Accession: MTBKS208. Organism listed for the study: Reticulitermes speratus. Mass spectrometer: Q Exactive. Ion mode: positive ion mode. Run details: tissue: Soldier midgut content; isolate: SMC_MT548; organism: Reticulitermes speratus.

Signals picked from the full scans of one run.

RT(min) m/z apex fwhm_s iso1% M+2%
38.99 850.7137 6.2e4 18 85 -
38.99 855.6695 3.8e4 16 - -
38.99 750.6249 3.7e4 16 - -
38.99 533.8426 3.5e4 41 - -
38.99 316.0017 2.5e4 76 - -
39.03 574.4868 5.5e4 10 - -
39.03 812.5552 4.9e4 12 59 -
39.03 304.1938 2.8e4 28 - -
39.03 697.2281 2.5e4 12 - -
39.06 796.5855 7.9e4 10 - -
39.06 770.6515 6.5e4 10 61 -
39.06 803.5792 4.8e4 10 - -
39.06 273.0620 2.3e4 54 - -
39.06 378.9780 2.3e4 53 - -
39.09 600.5567 6.8e4 16 - -
39.09 621.4860 5.7e4 16 46 -
39.13 744.5910 4.0e4 19 57 -
39.13 605.5125 3.8e4 14 - -
39.13 279.1840 2.4e4 141 - -
39.16 640.5515 7.2e4 12 - -
39.16 622.5776 5.1e4 10 47 -
39.16 710.6304 3.1e4 11 - -
39.16 624.5569 3.0e4 8 - -
39.19 796.6664 7.5e4 13 48 -
39.19 817.5953 4.7e4 12 68 -
39.19 326.8868 3.1e4 11 - -
39.19 395.0715 2.8e4 75 - -
39.23 829.5967 5.3e4 20 50 -
39.23 858.6230 5.2e4 42 - -
39.23 288.9220 5.0e4 212 - -
39.23 341.3045 4.7e4 12 - -
39.23 337.2733 3.9e4 9 - -
39.23 813.6228 2.5e4 19 - -
39.23 336.0080 2.4e4 45 - -
39.23 332.9594 2.3e4 40 - -
39.26 685.5172 9.7e4 13 50 -
39.26 304.2717 3.1e4 21 - -
39.26 739.6282 3.0e4 22 - -
39.26 350.0602 2.7e4 84 - -
39.26 780.6688 2.7e4 24 - -
39.29 669.5433 4.7e4 14 - -
39.29 591.5338 4.4e4 10 - -
39.29 327.2891 2.8e4 15 - -
39.29 311.1103 2.3e4 36 - -
39.31 778.6564 6.2e4 43 - -
39.33 666.5675 9.2e4 15 38 -
39.33 785.5690 4.4e4 19 56 -
39.36 765.6441 5.7e4 23 - -
39.36 687.4959 4.6e4 14 38 -
39.36 1370.3825 2.5e4 7 - -
39.36 433.2141 2.3e4 53 - -
39.39 388.8573 3.2e4 140 - -
39.42 859.6258 3.3e4 50 - -
39.45 304.1935 3.7e4 26 - -
39.45 779.6593 3.6e4 41 - -
39.45 746.6060 2.9e4 13 - -
39.45 348.0708 2.4e4 23 - -
39.51 608.5979 3.1e4 11 - -
39.51 638.6092 3.0e4 11 - -
39.54 696.6508 4.2e4 15 - -
39.54 704.5834 4.1e4 11 - -
39.54 596.5978 4.0e4 10 42 -
39.54 375.0066 2.7e4 82 - -
39.54 334.8815 2.5e4 53 - -
39.54 411.2510 2.3e4 47 - -
39.57 661.6139 6.1e4 11 - -
39.57 717.5790 2.4e4 7 - -
39.60 842.6274 2.6e4 39 - -
39.62 619.4698 4.2e4 7 - -
39.62 598.5406 4.1e4 9 - -
39.66 919.6574 3.1e4 11 - -
39.66 799.5849 3.0e4 41 - -
39.66 591.5342 2.8e4 9 - -
39.66 229.1434 2.4e4 35 - -
39.69 652.5881 1.1e5 22 43 -
39.69 917.6430 5.2e4 10 56 -
39.69 861.6766 3.7e4 8 - -
39.69 304.3031 3.4e4 53 - -
39.69 631.5538 2.8e4 15 - -
39.69 901.6673 2.4e4 8 - -
39.69 640.5512 2.3e4 8 - -
39.72 657.5429 2.5e4 19 - -
39.72 266.9381 2.4e4 10 - -
39.76 808.6226 4.8e4 10 63 -
39.79 673.5172 6.5e4 15 43 -
39.82 345.9392 2.4e4 49 - -
39.85 664.5883 8.4e4 15 - -
39.85 685.5174 6.7e4 10 - -
39.88 803.6378 7.9e4 25 56 -
39.88 649.4806 7.1e4 10 - -
39.88 508.5455 4.8e4 6 - -
39.88 304.2247 3.7e4 19 - -
39.88 372.8831 3.1e4 91 - -
39.88 252.2170 2.9e4 60 - -
39.88 830.6911 2.6e4 15 - -
39.88 233.1535 2.3e4 28 - -
39.91 667.5710 6.9e4 25 - -
39.91 258.8994 6.2e4 292 - -
39.91 304.2628 5.8e4 27 - -
39.91 761.5696 5.8e4 19 - -
